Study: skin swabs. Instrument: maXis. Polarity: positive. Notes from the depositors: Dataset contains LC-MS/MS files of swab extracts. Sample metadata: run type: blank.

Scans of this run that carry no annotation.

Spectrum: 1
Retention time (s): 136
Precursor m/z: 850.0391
mass/charge	Int.
228.1160	359
250.9118	232
608.9524	219
620.7916	185
675.9786	192
687.2896	195
808.0042	999
808.9274	216
809.0135	219
832.1490	214
$$$$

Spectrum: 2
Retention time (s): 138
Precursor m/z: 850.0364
mass/charge	Int.
216.9426	196
410.0131	171
472.9324	174
628.5030	206
675.9894	303
680.7267	186
695.9567	191
808.0118	999
808.9531	171
809.0096	199
$$$$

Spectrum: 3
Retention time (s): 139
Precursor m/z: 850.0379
mass/charge	Int.
167.0625	349
195.1095	241
228.1214	255
245.1498	288
437.9671	221
469.2868	261
563.9670	265
675.9703	325
807.9901	999
850.0384	315
$$$$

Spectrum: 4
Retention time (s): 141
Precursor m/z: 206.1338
mass/charge	Int.
76.0730	82
170.1275	59
181.9484	67
188.1153	141
188.1433	103
206.1362	999
$$$$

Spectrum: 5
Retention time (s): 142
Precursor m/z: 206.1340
mass/charge	Int.
76.0706	34
188.1269	146
189.0287	113
206.1359	999
$$$$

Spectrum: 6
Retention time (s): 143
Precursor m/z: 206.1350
mass/charge	Int.
141.9737	107
158.9580	91
181.9500	96
188.1267	88
206.1354	999
$$$$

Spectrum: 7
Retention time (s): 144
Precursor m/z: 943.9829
mass/charge	Int.
305.1717	117
308.1954	114
357.2069	108
540.9949	143
632.3559	114
675.7670	157
778.2346	108
830.7198	101
855.7090	115
943.9917	999
$$$$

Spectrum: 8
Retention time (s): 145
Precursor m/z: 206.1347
mass/charge	Int.
113.0582	133
154.0189	103
170.1191	137
188.1291	138
206.1347	999
$$$$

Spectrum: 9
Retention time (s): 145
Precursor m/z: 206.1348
mass/charge	Int.
160.0882	40
166.9587	82
188.1294	178
206.1377	999
$$$$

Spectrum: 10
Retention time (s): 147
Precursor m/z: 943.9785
mass/charge	Int.
451.9441	560
549.2741	999
555.7429	571
595.1013	867
618.8350	510
678.5686	489
741.6316	734
816.9045	662
839.6545	540
865.2101	560
$$$$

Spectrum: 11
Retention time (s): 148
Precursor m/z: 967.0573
mass/charge	Int.
221.1411	30
317.9408	47
565.9572	43
677.9788	77
789.9938	123
921.8809	34
922.0115	999
923.0153	156
923.0906	33
924.0209	44
$$$$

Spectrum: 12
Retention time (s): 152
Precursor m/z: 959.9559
mass/charge	Int.
307.2570	374
367.2520	412
476.8082	496
515.9654	519
530.1871	786
580.7877	450
713.9367	351
739.4529	999
789.9797	473
792.1323	473
$$$$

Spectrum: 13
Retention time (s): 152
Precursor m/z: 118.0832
mass/charge	Int.
91.0548	170
103.8989	141
118.0844	999
$$$$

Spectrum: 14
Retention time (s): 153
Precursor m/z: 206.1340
mass/charge	Int.
76.0731	21
102.0555	90
163.9533	91
188.1317	120
206.1369	999
$$$$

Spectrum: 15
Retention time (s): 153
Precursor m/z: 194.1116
mass/charge	Int.
117.9941	860
135.0436	733
135.1150	850
152.0676	882
164.0430	999
176.0889	712
$$$$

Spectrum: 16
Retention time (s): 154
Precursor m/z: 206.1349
mass/charge	Int.
102.0533	72
168.1080	116
170.1138	136
188.1255	79
206.1368	999
$$$$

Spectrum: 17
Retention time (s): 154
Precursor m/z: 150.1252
mass/charge	Int.
91.0524	282
119.0816	213
131.9996	212
150.1248	999
$$$$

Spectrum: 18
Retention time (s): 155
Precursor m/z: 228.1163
mass/charge	Int.
125.0974	145
128.9486	87
140.9811	114
167.0425	44
228.1192	999
$$$$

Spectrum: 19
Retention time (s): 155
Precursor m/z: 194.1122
mass/charge	Int.
166.9858	999
$$$$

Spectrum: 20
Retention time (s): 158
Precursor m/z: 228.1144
mass/charge	Int.
96.9583	149
145.9517	127
185.9836	81
186.9539	283
187.9620	120
188.9417	130
228.1183	999
$$$$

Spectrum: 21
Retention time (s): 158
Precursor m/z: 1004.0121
mass/charge	Int.
83.0199	239
170.0779	102
194.1181	135
226.1005	233
527.9701	108
612.9968	118
685.1281	112
763.4008	94
943.9948	999
945.0009	280
$$$$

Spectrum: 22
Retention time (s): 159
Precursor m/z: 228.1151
mass/charge	Int.
163.1400	87
169.0787	81
186.9530	81
198.1112	79
206.0336	119
228.1164	999
$$$$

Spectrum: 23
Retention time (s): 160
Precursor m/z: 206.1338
mass/charge	Int.
95.0447	92
114.0002	101
128.9480	79
142.1293	120
170.1093	140
171.1209	122
188.1273	249
206.1354	999
$$$$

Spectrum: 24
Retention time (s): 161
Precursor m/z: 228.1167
mass/charge	Int.
85.0955	132
105.0342	43
185.9681	42
187.9540	122
202.0149	95
228.1205	999
$$$$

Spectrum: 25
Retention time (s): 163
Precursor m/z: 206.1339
mass/charge	Int.
188.1209	999
$$$$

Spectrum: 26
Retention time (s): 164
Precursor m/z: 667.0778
mass/charge	Int.
186.1688	144
295.1867	114
334.9258	125
415.9724	125
477.2276	108
552.0561	165
558.0163	139
609.8809	128
622.0309	999
623.0409	317
$$$$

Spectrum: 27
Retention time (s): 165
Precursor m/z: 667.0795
mass/charge	Int.
228.0765	147
395.9727	123
406.0045	111
415.9612	179
419.7989	125
480.0467	113
493.1494	123
540.0344	179
622.0252	999
623.0255	462
$$$$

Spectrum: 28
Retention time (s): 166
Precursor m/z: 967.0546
mass/charge	Int.
319.9346	43
445.0461	30
653.7438	32
655.9727	49
677.9818	33
679.9615	32
789.9779	125
922.0071	999
923.0084	247
924.0494	37
$$$$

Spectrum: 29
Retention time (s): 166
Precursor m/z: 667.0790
mass/charge	Int.
186.9614	121
247.1247	135
290.0098	170
401.9176	118
479.2155	131
539.9957	143
603.0485	108
622.0329	999
623.0579	138
624.0245	138
$$$$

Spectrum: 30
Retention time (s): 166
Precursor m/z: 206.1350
mass/charge	Int.
95.0444	99
103.0571	117
142.9560	131
165.9299	182
188.0788	128
188.9466	136
189.1314	113
206.1350	999
$$$$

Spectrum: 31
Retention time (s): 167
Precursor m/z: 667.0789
mass/charge	Int.
228.1211	189
289.9361	98
357.8535	97
363.0580	101
393.9778	83
600.9253	98
604.2017	103
622.0272	999
623.0182	254
632.8891	129
$$$$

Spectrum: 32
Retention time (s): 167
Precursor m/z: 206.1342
mass/charge	Int.
102.0500	999
115.0758	935
124.0706	723
166.9499	542
188.1273	659
$$$$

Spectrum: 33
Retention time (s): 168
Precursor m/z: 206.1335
mass/charge	Int.
76.0719	794
102.0513	999
170.1209	682
171.1219	682
175.1166	439
188.1308	915
$$$$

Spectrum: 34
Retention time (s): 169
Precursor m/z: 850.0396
mass/charge	Int.
173.0891	205
228.1188	336
366.8477	185
445.8767	183
457.8960	242
635.9508	171
759.3737	294
808.0027	999
808.9958	235
810.0059	324
$$$$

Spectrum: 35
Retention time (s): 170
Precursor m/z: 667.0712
mass/charge	Int.
245.0822	222
294.1714	186
386.8617	191
401.8788	225
621.9683	203
622.0206	999
622.0513	746
622.1744	231
623.0142	197
624.0223	239
$$$$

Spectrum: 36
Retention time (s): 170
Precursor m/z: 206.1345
mass/charge	Int.
76.0759	105
102.0515	97
142.1233	118
143.9915	51
170.1166	89
171.1182	95
188.1216	100
206.1364	999
$$$$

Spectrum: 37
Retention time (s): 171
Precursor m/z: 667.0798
mass/charge	Int.
231.1290	101
238.9560	78
290.9278	77
391.2180	91
393.9698	104
558.0237	127
584.9334	108
622.0211	999
622.1138	115
623.0474	204
$$$$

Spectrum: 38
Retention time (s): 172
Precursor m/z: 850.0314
mass/charge	Int.
196.9032	201
208.0863	183
226.1105	258
235.0321	245
635.9874	224
644.0784	190
698.2771	232
807.9125	256
808.0068	999
808.9973	219
$$$$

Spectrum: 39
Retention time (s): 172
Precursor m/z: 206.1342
mass/charge	Int.
80.9379	128
142.1204	109
146.9779	116
149.0280	108
170.1138	29
188.1263	267
206.1356	999
$$$$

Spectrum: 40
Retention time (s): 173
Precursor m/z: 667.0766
mass/charge	Int.
140.9810	101
223.9724	123
264.8986	137
280.0859	120
289.9847	127
391.9655	102
496.8134	115
604.1257	101
622.0294	999
624.0457	108
$$$$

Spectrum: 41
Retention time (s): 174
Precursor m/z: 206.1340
mass/charge	Int.
95.0485	108
188.1019	104
188.1205	156
206.1375	999
$$$$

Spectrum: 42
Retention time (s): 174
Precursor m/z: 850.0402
mass/charge	Int.
140.8908	154
226.0976	194
234.0082	140
543.9551	216
675.9651	158
807.9921	999
809.0148	257
810.0078	192
841.7874	190
850.0375	272
$$$$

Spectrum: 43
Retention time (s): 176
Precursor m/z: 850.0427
mass/charge	Int.
226.1023	180
228.1111	295
329.9844	183
368.1012	408
493.9088	201
563.9614	274
675.9889	259
807.9939	999
809.0022	283
850.0316	423
$$$$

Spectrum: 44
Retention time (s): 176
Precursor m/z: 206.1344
mass/charge	Int.
132.0841	92
149.0185	119
170.1143	176
188.1190	79
200.9871	71
206.1354	999
$$$$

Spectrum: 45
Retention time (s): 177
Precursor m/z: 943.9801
mass/charge	Int.
228.1191	999
369.8295	554
398.8026	563
456.8942	609
573.8323	554
646.6207	481
800.6910	382
823.9436	327
855.8934	563
912.7224	454
$$$$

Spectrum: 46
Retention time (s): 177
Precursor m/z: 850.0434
mass/charge	Int.
228.1155	215
229.1297	189
236.9593	166
422.8773	162
537.1744	146
661.1157	160
714.7877	184
728.0344	195
807.9991	999
850.0407	386
$$$$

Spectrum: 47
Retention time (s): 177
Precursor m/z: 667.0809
mass/charge	Int.
327.9255	109
394.8607	98
475.7097	98
540.0118	101
558.0038	85
576.0292	109
585.8522	106
622.0311	999
622.0799	221
623.0428	152
$$$$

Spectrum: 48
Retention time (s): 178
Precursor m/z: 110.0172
mass/charge	Int.
89.5030	197
90.5033	150
91.4620	39
97.5124	162
98.5101	999
98.9372	137
110.0182	321
$$$$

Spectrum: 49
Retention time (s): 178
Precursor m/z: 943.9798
mass/charge	Int.
208.0961	770
228.1168	660
229.1191	789
300.1505	587
306.0785	669
546.9275	660
565.7337	605
591.1142	495
753.8992	587
941.8647	999
$$$$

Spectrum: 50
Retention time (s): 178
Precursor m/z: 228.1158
mass/charge	Int.
150.9921	76
168.9078	139
186.9588	145
228.1162	999
$$$$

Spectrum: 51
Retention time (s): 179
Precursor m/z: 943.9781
mass/charge	Int.
143.0679	914
228.1124	623
288.8402	602
417.9841	999
496.1627	871
511.9740	645
694.1259	505
796.9739	559
846.9280	516
873.1498	559
$$$$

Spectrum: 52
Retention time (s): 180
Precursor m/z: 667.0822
mass/charge	Int.
233.9836	159
260.9531	149
410.3018	163
456.0013	214
477.9963	142
539.9882	300
606.8352	176
622.0338	999
623.0209	161
631.8618	145
$$$$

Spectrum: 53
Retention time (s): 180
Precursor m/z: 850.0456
mass/charge	Int.
173.9137	215
228.1146	346
234.0098	227
299.9223	173
451.9539	170
750.2784	277
808.0002	999
808.9957	233
809.0242	307
850.0542	304
$$$$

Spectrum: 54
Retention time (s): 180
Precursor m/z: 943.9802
mass/charge	Int.
228.1150	586
244.0736	999
475.8855	615
557.3556	817
570.0784	893
618.5607	519
662.1010	547
730.1185	576
761.0787	509
765.0106	519
$$$$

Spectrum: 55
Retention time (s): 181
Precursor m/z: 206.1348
mass/charge	Int.
76.0732	135
102.0524	87
125.9856	60
188.1234	204
206.1361	999
$$$$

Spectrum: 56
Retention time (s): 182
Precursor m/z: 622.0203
mass/charge	Int.
233.1508	320
269.9293	732
307.9546	320
311.9554	352
391.9465	348
415.9744	384
509.2761	542
540.0037	999
540.0494	328
558.0090	526
$$$$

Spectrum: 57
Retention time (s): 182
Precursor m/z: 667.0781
mass/charge	Int.
351.9585	235
371.9916	207
420.9666	230
438.9566	189
462.0164	181
477.9796	223
552.8283	225
622.0291	999
623.0417	598
663.8554	191
$$$$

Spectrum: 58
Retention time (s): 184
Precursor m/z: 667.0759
mass/charge	Int.
208.0930	209
258.9812	120
269.1860	244
305.9926	142
411.9810	146
469.9126	118
496.2990	129
501.8248	150
622.0291	999
623.0442	126
$$$$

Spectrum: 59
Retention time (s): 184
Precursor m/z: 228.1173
mass/charge	Int.
112.0472	369
115.0353	362
164.9185	267
186.9649	264
205.9700	183
228.1191	999
$$$$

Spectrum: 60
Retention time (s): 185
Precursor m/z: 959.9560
mass/charge	Int.
229.9329	875
330.8454	731
522.7297	443
646.7733	762
698.9891	587
754.1279	999
760.0694	453
763.5105	865
773.6523	731
857.0201	412
$$$$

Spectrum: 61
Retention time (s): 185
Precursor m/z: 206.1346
mass/charge	Int.
102.0534	145
113.0541	105
170.1104	61
188.1268	177
189.0892	42
206.1365	999
$$$$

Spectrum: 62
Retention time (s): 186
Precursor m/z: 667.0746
mass/charge	Int.
329.9534	155
331.0234	138
365.0944	120
378.0027	120
383.7738	113
424.1743	171
501.5973	126
522.6541	126
540.6851	132
622.0323	999
$$$$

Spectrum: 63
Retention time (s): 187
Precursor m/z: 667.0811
mass/charge	Int.
80.9450	124
229.9170	131
233.1487	138
236.9595	149
248.9140	149
439.9897	203
486.8596	140
622.0221	999
623.0482	171
632.7192	131
$$$$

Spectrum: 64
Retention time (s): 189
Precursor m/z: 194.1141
mass/charge	Int.
135.0387	389
194.1164	999
$$$$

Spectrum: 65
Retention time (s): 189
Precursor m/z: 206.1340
mass/charge	Int.
102.0528	17
142.1172	32
144.9893	59
171.0025	48
188.1259	114
206.1373	999
$$$$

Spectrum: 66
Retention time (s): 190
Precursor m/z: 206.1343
mass/charge	Int.
127.9971	62
170.1148	255
188.1239	68
206.1374	999
$$$$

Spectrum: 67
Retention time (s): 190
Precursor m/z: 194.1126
mass/charge	Int.
152.9461	198
153.0515	176
163.9673	53
194.1136	999
$$$$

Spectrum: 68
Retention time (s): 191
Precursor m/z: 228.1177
mass/charge	Int.
141.9817	116
181.9794	126
186.9581	200
207.8907	26
228.1166	999
$$$$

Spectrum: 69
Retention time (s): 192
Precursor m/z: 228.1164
mass/charge	Int.
186.9607	999
210.0941	835
$$$$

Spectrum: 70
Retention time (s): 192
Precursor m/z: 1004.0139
mass/charge	Int.
228.1127	108
325.2786	130
383.9859	97
473.0226	96
531.2037	95
718.9827	79
943.9930	999
944.9896	226
950.9117	124
954.5572	88
$$$$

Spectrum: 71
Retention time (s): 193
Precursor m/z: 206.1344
mass/charge	Int.
76.0718	66
102.0543	54
113.0594	53
126.9729	69
186.9509	58
188.1285	107
193.2027	36
206.1380	999
$$$$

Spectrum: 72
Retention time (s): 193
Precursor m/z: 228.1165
mass/charge	Int.
82.9459	230
111.1150	262
228.1202	999
$$$$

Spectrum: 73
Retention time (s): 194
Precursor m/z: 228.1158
mass/charge	Int.
111.1106	97
129.9464	78
141.9548	30
211.1252	76
213.1101	99
228.1176	999
$$$$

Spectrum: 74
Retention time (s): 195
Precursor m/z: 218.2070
mass/charge	Int.
107.0781	73
157.9634	181
200.0960	230
218.2096	999
$$$$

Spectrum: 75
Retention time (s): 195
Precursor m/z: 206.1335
mass/charge	Int.
131.0588	22
188.1316	163
206.1373	999
$$$$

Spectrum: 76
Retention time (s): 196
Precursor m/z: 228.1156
mass/charge	Int.
183.1432	35
191.1740	116
228.1168	999
$$$$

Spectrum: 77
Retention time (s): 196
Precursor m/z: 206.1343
mass/charge	Int.
76.0716	333
102.0520	999
125.9938	561
171.1147	450
191.0906	770
204.0912	104
$$$$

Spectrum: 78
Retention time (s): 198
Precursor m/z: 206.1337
mass/charge	Int.
152.1014	69
175.1073	39
188.1268	329
194.0373	145
206.1343	999
$$$$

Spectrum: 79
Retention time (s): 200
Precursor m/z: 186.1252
mass/charge	Int.
103.0619	238
107.0806	181
127.0930	384
130.1194	193
145.1031	587
146.1042	270
161.0965	308
163.1113	866
163.1319	257
186.1262	999
$$$$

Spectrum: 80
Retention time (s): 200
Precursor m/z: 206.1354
mass/charge	Int.
102.0499	999
163.0971	651
172.1747	174
175.1059	659
$$$$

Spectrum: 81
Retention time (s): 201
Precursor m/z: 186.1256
mass/charge	Int.
103.0553	126
127.0901	138
145.1032	523
146.1023	123
146.9935	138
161.0978	115
163.1122	559
164.1184	108
168.1000	195
186.1290	999
$$$$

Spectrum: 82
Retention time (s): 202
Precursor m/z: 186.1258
mass/charge	Int.
126.0497	184
127.9730	205
145.1030	659
146.0983	228
161.0972	272
162.1069	205
163.1150	999
164.1174	231
168.1036	220
181.1238	275
$$$$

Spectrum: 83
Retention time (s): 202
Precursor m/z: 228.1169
mass/charge	Int.
145.9441	37
163.9338	137
185.9256	109
188.9563	44
211.1376	175
228.1186	999
$$$$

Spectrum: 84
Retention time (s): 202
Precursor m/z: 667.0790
mass/charge	Int.
285.9659	186
311.9437	194
320.0807	172
352.9573	150
379.0389	148
432.8997	115
493.0057	125
536.8163	198
588.2762	138
622.0310	999
$$$$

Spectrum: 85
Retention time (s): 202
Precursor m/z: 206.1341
mass/charge	Int.
95.0463	83
142.1264	147
170.1159	108
188.1247	121
206.1355	999
$$$$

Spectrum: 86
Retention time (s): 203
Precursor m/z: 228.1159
mass/charge	Int.
182.0787	163
186.9801	150
208.9836	180
209.1524	212
210.1051	201
224.0420	139
228.1167	999
$$$$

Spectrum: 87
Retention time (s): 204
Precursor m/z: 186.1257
mass/charge	Int.
124.9694	114
145.1032	409
146.1062	100
159.1191	118
163.1122	999
164.1085	120
169.9737	117
181.1253	358
182.1274	183
186.1294	535
$$$$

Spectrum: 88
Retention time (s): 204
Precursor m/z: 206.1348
mass/charge	Int.
102.0573	88
186.9532	53
187.1300	92
188.1199	148
206.1375	999
$$$$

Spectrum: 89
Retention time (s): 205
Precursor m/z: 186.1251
mass/charge	Int.
121.0612	89
127.0924	127
143.9655	83
145.1013	277
162.0958	89
163.1119	999
164.0995	124
181.1229	86
182.1290	89
186.1286	711
$$$$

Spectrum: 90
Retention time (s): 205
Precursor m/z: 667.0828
mass/charge	Int.
267.9344	103
448.7212	83
475.9824	82
499.9400	90
509.8451	87
534.3177	80
577.8822	83
604.9420	86
622.0303	999
623.0270	119
$$$$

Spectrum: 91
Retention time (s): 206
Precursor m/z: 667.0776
mass/charge	Int.
271.9347	118
276.9962	107
277.9790	111
289.9381	194
388.7791	95
423.0258	99
478.8706	128
501.9629	156
622.0263	999
623.0504	93
$$$$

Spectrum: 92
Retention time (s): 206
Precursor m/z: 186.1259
mass/charge	Int.
97.0540	233
127.0917	207
136.9575	174
146.1052	268
163.1159	999
163.1592	199
164.1123	46
$$$$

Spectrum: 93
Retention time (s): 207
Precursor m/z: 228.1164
mass/charge	Int.
90.9721	150
228.1190	999
$$$$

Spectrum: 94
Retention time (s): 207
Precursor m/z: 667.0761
mass/charge	Int.
167.0720	124
349.0108	190
385.8643	138
393.9645	136
413.9958	140
476.0029	270
516.9996	124
620.8157	109
622.0275	999
624.0343	177
$$$$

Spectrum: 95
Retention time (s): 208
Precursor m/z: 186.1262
mass/charge	Int.
87.0428	155
119.0877	169
141.0864	85
142.0837	93
145.1033	300
146.1060	99
163.1149	612
164.1258	80
181.1207	146
186.1285	999
$$$$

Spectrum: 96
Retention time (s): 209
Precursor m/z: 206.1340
mass/charge	Int.
76.0726	70
125.9850	78
188.1297	36
206.1354	999
$$$$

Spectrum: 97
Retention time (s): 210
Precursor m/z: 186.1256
mass/charge	Int.
98.9334	109
99.0582	195
120.0439	103
143.9537	133
145.1019	623
163.1117	716
163.9470	143
164.1148	137
181.1264	314
186.1246	999
$$$$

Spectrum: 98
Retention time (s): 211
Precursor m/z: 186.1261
mass/charge	Int.
114.0878	168
127.0937	136
145.1010	234
158.1160	269
162.1015	155
163.1160	999
163.9499	47
168.0944	104
181.1225	185
186.1283	478
$$$$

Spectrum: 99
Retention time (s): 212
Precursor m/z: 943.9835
mass/charge	Int.
228.1212	129
268.1234	75
287.9607	75
396.2268	82
497.0639	81
506.2156	72
750.3556	84
783.7035	84
922.9637	89
943.9923	999
$$$$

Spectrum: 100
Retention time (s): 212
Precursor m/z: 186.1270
mass/charge	Int.
145.1015	237
145.9298	185
158.1180	128
163.1162	999
163.9340	113
164.0095	29
168.1018	66
181.1463	40
181.9453	107
186.1283	730
$$$$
